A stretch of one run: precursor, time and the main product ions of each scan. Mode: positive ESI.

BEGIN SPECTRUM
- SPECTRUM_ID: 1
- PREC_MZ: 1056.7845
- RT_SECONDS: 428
m/z	abundance
537.3923	912
538.3967	999
539.3949	546
540.3958	144
END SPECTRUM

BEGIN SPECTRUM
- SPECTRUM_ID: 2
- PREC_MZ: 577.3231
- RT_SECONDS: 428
m/z	abundance
94.9307	418
100.0796	520
109.0990	387
121.0935	530
123.1147	520
167.9356	408
168.9390	387
170.9384	367
208.1067	398
209.1301	408
222.9425	367
233.2160	387
240.9593	999
241.9576	928
242.8983	387
242.9555	887
271.1499	550
298.1856	449
300.2203	418
307.2306	418
322.1222	449
325.2411	408
328.1696	347
338.7715	469
357.1932	408
409.1364	581
410.1708	449
411.1441	775
447.1821	754
467.1960	387
532.2834	377
557.3738	418
574.4711	459
575.3774	571
575.4157	377
577.3212	662
END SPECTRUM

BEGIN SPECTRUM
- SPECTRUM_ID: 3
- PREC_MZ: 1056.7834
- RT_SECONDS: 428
m/z	abundance
537.3928	999
538.3970	966
539.3951	515
540.3931	187
END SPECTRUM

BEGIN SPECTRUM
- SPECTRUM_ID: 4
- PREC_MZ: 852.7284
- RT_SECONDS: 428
m/z	abundance
93.0858	185
129.9858	181
139.9550	173
142.1201	162
143.0152	999
144.0164	158
149.1259	189
161.0222	264
242.1079	170
247.9214	155
251.2955	140
299.2796	147
303.2975	151
329.2149	456
330.2316	147
338.3430	170
345.1499	140
357.9309	143
371.2471	170
385.8962	162
423.0419	147
432.4023	173
489.8877	140
515.4143	147
517.3734	166
536.9872	170
537.3891	709
538.3945	151
539.3735	264
540.3775	181
597.5104	143
600.1453	151
673.7092	143
770.9426	158
807.9957	230
808.9713	189
END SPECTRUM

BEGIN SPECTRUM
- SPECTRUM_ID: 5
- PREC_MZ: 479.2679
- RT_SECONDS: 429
m/z	abundance
59.8890	292
95.0917	264
104.9970	386
139.0381	471
143.1613	358
145.9155	462
159.0795	264
161.9289	377
179.1832	415
185.1251	377
186.0959	415
187.1509	452
193.1920	264
233.1431	848
243.1465	264
291.1508	292
295.2337	311
302.2031	462
317.2113	386
335.1981	311
337.0884	292
341.1201	377
344.2852	283
371.7804	302
376.7978	471
377.2074	273
379.1311	339
394.2104	283
405.7661	349
407.1665	292
423.2875	405
447.2326	358
463.3492	330
464.2922	415
476.4305	349
479.2707	999
END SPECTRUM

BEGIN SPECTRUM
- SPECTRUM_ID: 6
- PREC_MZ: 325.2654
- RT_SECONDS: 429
m/z	abundance
117.0560	528
119.9310	424
122.0393	509
130.0697	358
134.9469	519
136.9362	386
142.9971	377
146.9391	405
157.0127	358
160.9527	349
161.0108	443
162.9319	999
164.9358	377
175.9845	481
178.9400	405
178.9452	377
180.9431	999
181.9460	368
182.9320	377
183.0107	575
184.8896	424
185.0195	415
185.1148	368
208.9834	547
215.8232	641
216.9776	537
218.9662	509
219.0663	452
220.9735	396
220.9942	405
222.9649	443
233.9948	386
234.9793	377
236.9973	386
296.0482	415
308.2396	386
END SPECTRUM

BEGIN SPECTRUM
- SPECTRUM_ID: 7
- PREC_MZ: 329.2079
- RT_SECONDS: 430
m/z	abundance
116.9311	331
119.9311	303
134.9431	606
135.1186	427
136.9380	772
137.8462	351
144.0009	282
148.9340	317
155.0164	310
160.9239	303
162.9373	393
164.1196	296
164.9257	393
170.9931	317
177.0264	310
179.0714	351
180.9530	999
190.9659	331
192.9625	338
202.9592	282
210.9677	358
211.8765	296
213.0166	303
216.9798	469
218.9987	544
222.9693	386
234.0223	372
234.9494	310
250.1799	324
253.1149	310
268.0984	310
284.0881	296
289.0457	310
301.0694	420
322.1652	303
326.3801	310
END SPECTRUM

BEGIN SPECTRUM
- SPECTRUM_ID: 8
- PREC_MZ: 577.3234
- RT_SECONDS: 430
m/z	abundance
65.0608	197
107.0774	261
116.9225	273
143.0102	273
150.9398	209
151.8656	296
168.9350	285
170.9345	261
172.9271	290
173.9127	215
175.8710	267
186.9414	256
194.0977	244
199.0538	186
224.9591	256
240.9580	999
241.1705	186
242.2412	256
242.9560	848
274.1605	267
277.2174	192
286.2608	250
287.1640	244
291.2664	203
296.2230	226
329.1981	215
341.3004	221
362.2102	203
377.2849	221
409.1519	848
411.1410	192
412.1459	232
511.1493	209
535.3777	244
575.3827	261
575.4498	256
END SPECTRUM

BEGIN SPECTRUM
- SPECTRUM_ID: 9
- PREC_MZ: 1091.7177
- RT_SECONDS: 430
m/z	abundance
125.1326	48
133.9804	40
161.0243	47
170.9359	42
226.9607	47
240.9585	198
241.9625	157
242.9603	162
243.9537	40
287.2719	40
291.2155	45
331.1547	46
364.3384	41
369.2130	44
382.4443	47
391.8588	43
409.1448	345
409.2256	48
410.1455	99
411.1417	161
412.1524	96
413.1270	45
447.8307	41
492.7643	45
513.7671	44
537.3905	44
540.3916	43
576.7396	41
576.9977	46
577.3308	999
578.3385	388
579.3309	462
580.3352	242
581.3473	61
581.5358	40
582.4802	41
END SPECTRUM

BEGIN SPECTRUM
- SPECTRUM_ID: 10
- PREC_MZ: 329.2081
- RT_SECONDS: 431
m/z	abundance
116.9419	318
134.9405	372
138.9350	372
144.9374	349
156.0863	318
162.9368	418
163.9488	387
166.9313	387
167.9177	325
172.9612	372
178.9649	318
180.0796	318
180.9442	999
181.0560	325
188.9442	310
188.9825	325
196.0687	356
196.1078	356
202.9620	465
204.9547	364
208.9734	364
216.9476	356
216.9859	364
218.9795	341
220.9748	372
224.0644	356
225.1024	387
226.9787	310
234.9901	651
245.0201	341
249.0227	403
252.0755	395
252.9580	349
268.0877	465
268.1138	333
284.0934	596
END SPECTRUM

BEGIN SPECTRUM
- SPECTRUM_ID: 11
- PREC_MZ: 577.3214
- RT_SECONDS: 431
m/z	abundance
97.0720	157
125.0970	213
141.0544	251
143.0101	217
152.1969	217
162.9107	140
169.9410	162
170.2132	225
171.9496	183
173.0083	174
173.1366	162
177.1218	162
183.9976	174
186.9441	162
191.1062	166
201.1287	230
203.1350	170
222.9426	247
223.1388	196
230.9965	149
240.9580	999
242.9647	183
376.1183	179
409.1462	374
411.1363	327
433.2928	179
468.5222	213
489.3329	208
533.4061	170
534.3842	166
568.3291	187
574.3235	149
575.2922	183
575.3337	162
575.3900	225
575.5071	149
END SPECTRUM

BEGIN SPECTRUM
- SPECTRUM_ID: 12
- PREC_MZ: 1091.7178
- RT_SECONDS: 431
m/z	abundance
78.0136	66
115.0235	55
118.8654	64
143.0131	66
182.7874	70
187.0911	59
225.9902	60
240.9573	285
241.9631	81
242.9547	98
389.8952	58
400.2044	63
409.1461	623
409.1891	59
409.2030	98
410.1470	72
411.1472	265
415.4335	64
466.7231	60
497.4234	66
514.8053	62
536.0373	77
537.3951	131
538.4158	60
539.3881	62
543.3383	68
560.8709	59
575.3400	91
577.3318	999
578.3372	429
579.3300	744
579.4559	67
580.3413	312
581.3262	88
582.4706	59
601.4238	58
END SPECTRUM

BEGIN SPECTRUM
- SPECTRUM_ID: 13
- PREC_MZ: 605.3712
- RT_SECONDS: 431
m/z	abundance
95.0840	195
148.9462	161
162.9310	165
187.1455	178
192.1698	169
216.9827	174
226.0560	182
245.2274	165
246.1384	161
252.0895	245
255.1129	999
256.1065	178
280.1680	199
282.1007	318
283.1046	233
284.1130	190
315.1318	157
333.1425	199
368.3651	161
370.2087	165
393.2904	237
398.2319	157
403.3162	178
453.4587	161
533.8185	190
537.3952	474
538.3990	690
543.3730	195
544.3828	174
563.4193	174
563.8445	157
570.3665	195
587.5640	195
603.3433	182
603.4313	322
603.4706	296
END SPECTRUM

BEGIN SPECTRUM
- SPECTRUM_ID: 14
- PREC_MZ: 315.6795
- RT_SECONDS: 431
m/z	abundance
52.9826	176
90.9152	311
116.9355	218
126.9477	999
130.9885	319
143.1281	311
144.9634	403
145.8267	67
160.9781	378
163.1470	277
165.9401	151
178.9489	260
193.1561	445
197.1097	327
198.9780	462
200.0040	361
200.1251	537
202.0783	336
212.1025	319
212.1402	134
216.9827	269
230.9814	218
234.9852	361
236.9913	462
238.1847	235
245.1121	302
259.1173	386
260.0537	294
265.8470	42
270.2135	403
273.1431	344
287.1674	294
300.1963	319
302.1375	269
END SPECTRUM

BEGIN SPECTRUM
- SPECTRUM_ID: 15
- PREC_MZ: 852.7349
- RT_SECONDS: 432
m/z	abundance
115.0213	311
116.0225	280
127.1064	238
132.9824	317
141.0001	347
143.0164	999
144.0209	402
148.1456	353
155.0115	280
165.0184	238
169.0234	262
175.9872	238
236.2718	299
288.0045	274
321.1478	213
321.2905	244
329.2095	244
330.2085	280
331.2018	244
335.2529	244
337.0974	548
393.2785	213
406.1512	262
488.2592	268
516.4188	231
517.4233	231
537.2914	225
537.4122	743
538.3943	414
539.3973	280
632.4181	292
699.6459	238
704.3763	360
756.4714	231
799.5092	268
810.0114	238
END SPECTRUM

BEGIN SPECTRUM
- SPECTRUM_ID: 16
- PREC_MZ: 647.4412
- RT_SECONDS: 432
m/z	abundance
81.9887	412
132.9870	359
133.1018	259
134.0703	313
147.1166	999
162.1367	427
172.0045	336
237.1414	328
239.1687	381
289.0661	290
291.1136	275
292.9299	328
301.9092	244
322.3331	259
329.1187	328
344.1192	450
347.1609	359
347.1906	305
348.2186	320
403.1803	282
424.2219	404
441.2893	640
471.3915	244
520.3613	420
537.3956	877
538.4088	244
562.3473	290
585.4479	374
592.4161	404
599.5996	244
600.4626	244
609.4654	259
642.4432	305
645.4940	359
645.7721	305
647.4462	633
END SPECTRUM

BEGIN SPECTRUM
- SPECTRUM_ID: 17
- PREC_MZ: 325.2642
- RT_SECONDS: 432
m/z	abundance
81.9130	245
90.9171	270
130.9999	343
134.9454	294
136.9386	239
144.9257	251
144.9444	313
146.9416	264
148.9534	306
158.9692	257
162.9422	276
164.9442	270
165.0695	227
165.9247	227
166.9982	245
170.1353	221
171.1032	343
173.7841	325
173.9757	227
178.9330	251
180.9431	999
182.9352	239
195.0611	337
203.0471	251
208.9777	221
210.9649	233
215.0257	251
216.9843	270
222.1172	245
225.1293	233
234.9550	435
236.1402	221
254.1243	331
255.1945	233
266.1879	227
273.0521	221
END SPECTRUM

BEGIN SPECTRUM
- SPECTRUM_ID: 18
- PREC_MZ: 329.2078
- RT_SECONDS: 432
m/z	abundance
70.0380	324
91.9181	405
98.9895	331
108.9225	331
114.9702	304
116.9300	486
116.9635	338
118.9217	405
126.0048	317
134.9433	607
136.9398	310
138.9772	310
144.9343	601
147.9326	317
148.9632	398
153.0600	317
160.0854	378
162.9367	371
178.9384	351
180.9446	999
184.9420	533
198.9668	310
209.0756	364
217.0503	338
224.0585	331
225.1473	338
231.0026	378
234.9560	729
240.2689	304
246.0011	371
253.0911	331
284.0987	331
284.2037	344
285.1017	304
286.1532	371
327.2331	358
END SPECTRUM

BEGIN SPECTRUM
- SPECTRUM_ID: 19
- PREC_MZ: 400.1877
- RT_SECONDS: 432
m/z	abundance
137.1344	238
183.8142	232
185.0468	418
189.1687	314
191.1743	349
191.8555	238
196.1194	256
200.1224	226
202.0529	267
211.1500	209
223.1418	244
232.0596	215
236.1159	290
238.0835	226
243.1250	203
249.7709	215
250.1202	203
251.0717	209
251.1506	226
259.1431	226
266.1265	221
268.1302	494
278.1198	436
279.1249	261
283.2415	238
296.1276	999
296.1752	267
298.1274	273
300.0620	238
312.2329	302
330.1306	238
331.1114	256
339.2555	232
358.1418	441
359.1464	261
361.1505	285
END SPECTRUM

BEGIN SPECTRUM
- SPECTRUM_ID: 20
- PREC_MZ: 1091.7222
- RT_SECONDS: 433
m/z	abundance
115.0235	50
125.1305	41
134.0519	43
143.0136	64
240.9581	233
241.9567	90
242.9543	106
330.2138	42
409.1459	379
410.1511	80
411.1462	130
412.1530	54
537.3956	122
538.3949	58
577.1797	48
577.3309	999
577.5097	41
578.3325	387
579.2042	53
579.3339	362
580.3403	125
581.3272	43
END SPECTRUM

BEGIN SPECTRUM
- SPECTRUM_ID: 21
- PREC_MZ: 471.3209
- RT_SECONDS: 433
m/z	abundance
91.0500	393
106.8757	353
129.9904	444
137.0575	474
151.1538	999
159.1148	313
181.0399	514
188.1025	777
191.1806	444
194.1838	434
194.9334	414
206.9285	282
213.1591	393
217.0415	454
228.1317	484
247.0167	333
249.0417	434
254.1847	393
256.2260	404
261.1849	393
262.1314	404
278.9301	353
305.1968	272
312.2857	525
368.3424	353
369.2406	363
399.3848	353
409.0204	293
414.3188	262
429.2299	293
451.2830	282
451.4126	404
455.3979	393
467.1318	424
468.4750	252
469.3470	373
END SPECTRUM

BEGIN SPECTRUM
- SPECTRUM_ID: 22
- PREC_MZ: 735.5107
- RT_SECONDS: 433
m/z	abundance
95.0782	201
98.8707	166
115.0790	291
117.0152	171
158.9717	161
163.1103	236
179.1008	216
194.8028	281
213.1184	201
216.1276	206
219.1284	191
219.1700	361
221.0743	216
223.0854	206
250.1391	201
251.0907	191
311.1471	196
368.3768	241
432.3406	226
436.1689	186
437.9249	196
474.2438	211
517.4327	161
527.3452	326
537.3926	266
538.4015	211
539.3802	216
575.3737	241
604.4053	161
669.0065	216
679.5136	216
726.3568	221
731.1603	316
732.1295	286
733.4279	196
735.5120	999
END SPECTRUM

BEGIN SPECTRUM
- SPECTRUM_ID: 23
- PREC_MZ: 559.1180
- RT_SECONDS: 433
m/z	abundance
46.9808	676
123.1170	784
135.0054	384
175.1302	707
191.0788	645
193.0981	676
201.1571	599
209.0267	645
212.1577	722
216.1129	599
225.0428	522
252.1641	538
271.2583	461
277.0287	569
283.2616	738
288.2715	630
297.2380	507
301.0558	584
301.0799	507
321.2157	446
329.1910	369
337.1691	446
357.0769	630
416.4769	522
452.2899	584
521.3518	661
533.6531	599
542.1330	999
553.7198	369
555.4447	522
555.8623	492
556.3270	446
556.4540	676
557.4233	553
557.4777	492
559.1179	968
END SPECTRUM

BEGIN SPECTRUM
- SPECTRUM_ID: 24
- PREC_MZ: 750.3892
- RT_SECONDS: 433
m/z	abundance
102.0928	98
117.0905	140
204.1662	161
207.9863	146
221.0004	104
231.0238	149
234.1595	131
236.0945	98
250.0856	131
262.0605	110
267.0070	110
267.0748	101
333.0700	125
335.0855	113
335.9605	149
345.1133	134
357.1973	122
406.2076	116
441.2341	113
469.3326	107
490.2582	104
510.0926	113
537.4020	250
615.4011	116
632.3934	161
689.6216	116
693.3489	155
693.4372	125
694.3632	137
695.3528	215
709.3804	999
710.3730	453
711.3774	364
712.3871	164
713.4018	125
748.4697	146
END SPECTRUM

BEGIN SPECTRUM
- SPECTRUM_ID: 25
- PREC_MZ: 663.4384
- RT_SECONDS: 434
m/z	abundance
107.0691	163
189.1768	159
228.0655	163
234.0254	143
251.0464	206
254.0005	206
271.0779	155
275.0477	230
283.1040	159
302.7606	147
304.1127	151
340.1541	206
343.9088	174
345.1526	206
347.1609	143
382.6856	147
383.1467	174
401.2257	159
402.2128	159
407.7814	147
439.2046	484
440.2035	214
464.3310	194
495.2644	916
495.3701	222
496.2556	262
550.3245	143
551.3214	999
552.3265	967
553.3470	254
607.3917	670
608.3799	226
609.3982	155
620.4080	143
633.3895	174
661.4479	266
END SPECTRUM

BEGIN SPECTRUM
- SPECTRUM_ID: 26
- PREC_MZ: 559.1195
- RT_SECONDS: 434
m/z	abundance
117.0905	420
163.1495	308
169.0389	345
189.1713	429
191.1867	504
207.0343	317
220.9973	336
225.0400	523
226.0381	355
235.1320	308
241.1644	308
266.9971	485
268.9879	411
337.0666	299
350.1862	542
356.2498	289
359.0616	289
389.1011	280
390.2962	373
393.3219	383
426.8003	299
456.7834	345
469.2332	355
485.2381	289
508.7850	504
513.3837	317
515.3112	327
518.7462	317
519.3530	336
521.3834	308
526.3307	411
556.4534	784
556.5145	308
557.3318	457
557.4963	719
559.1277	999
END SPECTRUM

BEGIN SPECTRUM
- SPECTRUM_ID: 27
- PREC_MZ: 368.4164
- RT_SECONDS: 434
m/z	abundance
44.9993	638
121.0975	534
124.9279	517
130.1629	741
147.1082	655
184.1137	844
192.9846	603
195.1028	551
197.1125	483
198.0961	379
209.1158	827
227.1196	827
236.8963	517
238.1478	483
240.1701	396
240.9480	930
245.1962	551
249.0918	465
249.1609	620
250.9612	810
255.0770	999
261.1590	344
270.1938	603
284.9993	672
299.0525	706
299.1552	603
312.3207	344
338.1491	741
366.2480	568
366.3090	672
END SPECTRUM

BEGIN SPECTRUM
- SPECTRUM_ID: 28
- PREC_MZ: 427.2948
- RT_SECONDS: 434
m/z	abundance
58.9516	174
63.8829	156
93.0916	226
105.0705	156
123.1172	213
133.0926	169
135.1111	209
143.0947	187
149.1357	191
151.0523	200
157.0003	200
163.1521	204
185.1198	169
196.1078	204
205.1884	122
216.1860	161
217.1646	148
241.1056	178
243.2087	126
246.1821	217
258.2498	143
298.1617	109
300.0825	122
308.2258	135
308.2642	169
326.2579	165
357.2836	156
377.0336	148
381.3008	122
382.2302	130
407.2430	178
411.4310	122
412.3964	243
413.4480	126
425.2597	165
427.2940	999
END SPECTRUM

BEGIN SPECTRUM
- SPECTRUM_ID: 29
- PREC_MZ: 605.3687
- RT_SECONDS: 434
m/z	abundance
54.9979	192
142.1202	174
145.0130	174
153.0895	202
162.9327	257
176.1060	252
187.1401	215
217.9161	188
221.2222	170
226.1787	192
234.2264	202
234.9916	165
244.8971	270
249.9722	243
279.1694	206
287.0291	160
293.1139	238
302.1859	183
314.9220	188
363.1198	252
386.2057	174
389.1960	234
424.7960	192
442.1458	174
456.1583	170
537.1550	247
537.3885	999
537.8406	206
538.3964	183
539.4058	183
565.4147	165
569.3592	188
572.3361	183
602.5372	302
603.3774	330
603.4334	371
END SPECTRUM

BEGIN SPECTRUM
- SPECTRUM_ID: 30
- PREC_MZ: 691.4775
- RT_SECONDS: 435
m/z	abundance
85.9868	557
116.0697	571
147.0623	828
163.1089	685
173.0764	514
193.1616	714
216.9241	528
216.9739	457
261.0947	500
273.0773	642
280.8747	557
295.1552	842
301.1488	642
335.8800	699
368.2276	528
371.1476	557
381.2452	699
385.7873	642
392.4816	471
405.1410	614
447.7212	471
449.2513	571
489.3549	628
494.4447	642
517.2966	514
537.3910	999
538.4131	699
565.2727	585
572.4600	514
606.8835	500
622.1590	557
627.5024	500
653.2897	485
675.4310	671
689.4383	671
689.5376	599
END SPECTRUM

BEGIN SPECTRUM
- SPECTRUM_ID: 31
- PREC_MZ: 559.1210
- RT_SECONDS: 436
m/z	abundance
84.1110	407
122.0966	303
150.0585	351
157.1027	255
160.1308	317
173.1053	282
174.1281	276
185.0928	276
197.0511	358
197.9126	324
209.0332	269
210.1390	317
216.1803	255
223.0587	324
223.9782	255
225.0430	276
226.0344	351
247.1607	338
269.9847	482
280.1216	310
282.0390	344
285.9950	276
287.0057	310
300.0634	276
333.9643	289
339.0100	282
359.1524	372
405.2335	282
426.5210	324
447.1069	269
541.5355	262
550.6051	303
556.6887	324
557.4497	400
557.4844	262
559.1258	999
END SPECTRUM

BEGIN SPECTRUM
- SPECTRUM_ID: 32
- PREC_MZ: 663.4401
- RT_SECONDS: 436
m/z	abundance
52.9435	207
175.0144	198
205.9191	216
220.9975	184
238.0129	267
289.1047	304
312.2928	180
322.3762	207
327.0783	267
345.1586	322
359.1750	198
376.1571	212
383.1329	479
395.0570	212
396.8710	235
401.2372	221
429.7539	184
439.0337	239
439.1946	488
439.2881	189
451.2958	253
457.2934	216
495.2654	948
496.2712	442
530.4579	193
549.3029	249
551.3261	999
552.3295	437
553.3420	281
607.3818	603
608.3837	571
612.3585	272
633.8710	212
661.4191	221
661.4646	184
663.4395	516
END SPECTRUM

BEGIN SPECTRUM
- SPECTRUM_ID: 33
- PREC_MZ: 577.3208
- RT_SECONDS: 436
m/z	abundance
107.0836	140
109.1012	170
117.1487	153
135.0748	150
143.0115	116
168.9328	150
169.9460	157
170.9318	133
186.9492	126
206.0019	136
209.1304	157
216.9888	136
218.1514	160
224.9503	136
240.9590	999
242.9543	338
243.1841	112
302.2277	174
340.1544	143
384.3815	123
397.2319	160
408.3607	167
409.1490	617
410.1565	126
411.1395	194
417.3549	126
453.8067	116
489.3245	150
505.3389	153
523.3171	150
526.4407	119
537.3657	123
539.4070	119
547.1312	133
547.1730	123
575.4142	126
END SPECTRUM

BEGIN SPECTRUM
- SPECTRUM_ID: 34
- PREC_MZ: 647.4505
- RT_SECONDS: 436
m/z	abundance
110.1056	597
130.9863	583
134.0658	735
147.1180	638
159.0872	721
163.1548	638
188.1517	541
189.1605	583
221.0123	680
291.1169	999
293.1209	555
311.2560	555
347.1698	708
386.4642	901
404.2444	735
412.1745	541
429.2878	569
441.2751	777
449.2432	541
480.2749	638
499.5257	597
533.2488	735
537.3948	721
539.4023	624
545.5680	693
561.3797	693
562.4374	555
603.4272	541
604.3370	693
606.4918	555
607.5020	583
608.5424	693
610.4932	610
621.0876	624
644.4077	666
645.4489	708
END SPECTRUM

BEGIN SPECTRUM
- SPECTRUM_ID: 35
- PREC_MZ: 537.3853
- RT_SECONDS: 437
m/z	abundance
109.1013	258
110.1099	258
116.0591	277
122.8919	239
154.0196	220
156.1015	225
174.0600	225
193.0761	249
207.0346	225
216.9902	239
223.9664	239
225.1624	292
234.9889	402
255.8058	296
274.8105	239
288.1805	344
291.1446	220
306.8207	258
308.3031	234
309.0724	239
369.2025	999
370.1696	225
370.2068	511
372.2049	215
388.7843	244
399.0034	220
401.9110	273
449.8001	249
457.3478	411
464.7178	249
468.1782	277
480.5723	234
486.8316	230
495.3886	277
501.0886	268
533.1204	239
END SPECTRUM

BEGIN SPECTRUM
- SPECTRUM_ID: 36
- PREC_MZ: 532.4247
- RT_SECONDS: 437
m/z	abundance
89.0048	108
94.0717	116
104.9995	747
106.9931	155
107.0858	147
109.9282	130
111.0392	111
111.1189	166
115.0202	130
115.0620	113
119.0832	249
120.0817	111
123.0133	141
133.0308	111
143.0158	999
144.0119	111
157.0155	116
161.0325	125
161.1374	113
169.0935	116
177.1644	122
179.1782	119
182.9949	111
201.1319	158
203.0956	111
214.0814	133
216.9830	285
229.1733	136
234.9871	160
237.1203	130
259.2298	122
296.2474	116
358.2216	133
459.2888	116
493.3440	149
505.3481	111
END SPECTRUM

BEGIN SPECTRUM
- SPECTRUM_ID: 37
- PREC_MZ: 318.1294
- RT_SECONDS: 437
m/z	abundance
65.0416	153
72.0343	131
76.9974	125
87.0255	108
109.0977	165
114.0099	573
116.0025	227
117.0627	111
120.0424	142
121.0677	136
133.0979	386
141.0216	999
141.0570	116
142.0282	244
143.0168	554
144.0321	142
144.0823	148
144.9616	145
145.0995	128
146.0697	219
146.0962	148
148.1168	114
149.1237	136
154.9745	108
161.0955	624
162.0911	125
162.9363	136
162.9744	111
172.1065	108
173.1054	125
178.1236	270
179.1276	114
216.9858	258
217.0270	122
234.9953	219
260.8185	108
END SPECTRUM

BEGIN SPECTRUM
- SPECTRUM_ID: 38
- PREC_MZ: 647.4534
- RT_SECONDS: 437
m/z	abundance
67.0604	283
105.0625	246
115.0727	176
134.0958	246
141.8666	166
147.1151	171
148.1168	192
189.1673	272
200.1282	214
205.1088	224
208.9751	182
231.7537	219
235.0542	262
236.0549	246
254.1056	235
268.7925	182
272.9198	299
285.1880	240
291.1111	454
296.1584	171
311.0842	219
347.1846	465
355.3005	182
383.2432	176
403.2408	176
441.3014	166
442.2929	176
505.4913	214
537.4016	497
545.4521	198
553.3083	256
561.4111	198
607.2227	182
624.9033	171
645.5859	230
647.4556	999
END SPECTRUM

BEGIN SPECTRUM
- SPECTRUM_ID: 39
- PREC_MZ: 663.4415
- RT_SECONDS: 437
m/z	abundance
116.0891	257
152.0719	206
168.1320	238
243.1066	183
278.0336	215
283.2552	188
289.1021	275
304.1097	247
307.1125	220
311.2946	211
327.0835	197
327.0934	229
328.0808	202
346.1756	225
359.1828	192
383.1441	275
384.1570	257
384.2374	206
404.7170	238
419.2411	243
438.6628	257
439.2009	348
440.2016	252
465.7997	215
495.2715	637
496.2726	280
545.4893	247
551.3316	999
552.2834	229
552.3232	380
553.3242	330
607.3896	765
608.3940	371
659.5374	215
661.4393	330
663.4495	403
END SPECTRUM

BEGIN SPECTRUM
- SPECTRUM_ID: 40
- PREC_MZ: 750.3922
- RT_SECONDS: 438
m/z	abundance
129.0640	176
157.1103	222
241.2142	139
329.1083	252
341.1979	161
363.1621	143
368.3351	135
387.2034	154
391.2411	139
401.1879	161
410.1286	146
439.8643	165
463.3243	139
465.2543	143
487.1921	169
494.3215	165
505.1960	143
509.1674	139
521.1887	229
521.2296	161
537.3965	180
557.1729	154
577.3381	135
616.0190	188
632.4240	154
638.3090	169
653.3172	154
693.3509	304
694.3029	176
694.3498	169
695.3544	259
698.9785	135
709.3777	999
710.3914	616
711.3797	680
712.3737	237
END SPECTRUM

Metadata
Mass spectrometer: maXis
Study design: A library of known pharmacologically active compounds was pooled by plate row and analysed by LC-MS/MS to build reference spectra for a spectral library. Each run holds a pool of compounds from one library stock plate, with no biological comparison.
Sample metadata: dose: 10 µM; extract: methanol; run type: standard
Data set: NIH Pharmacologically Active Library
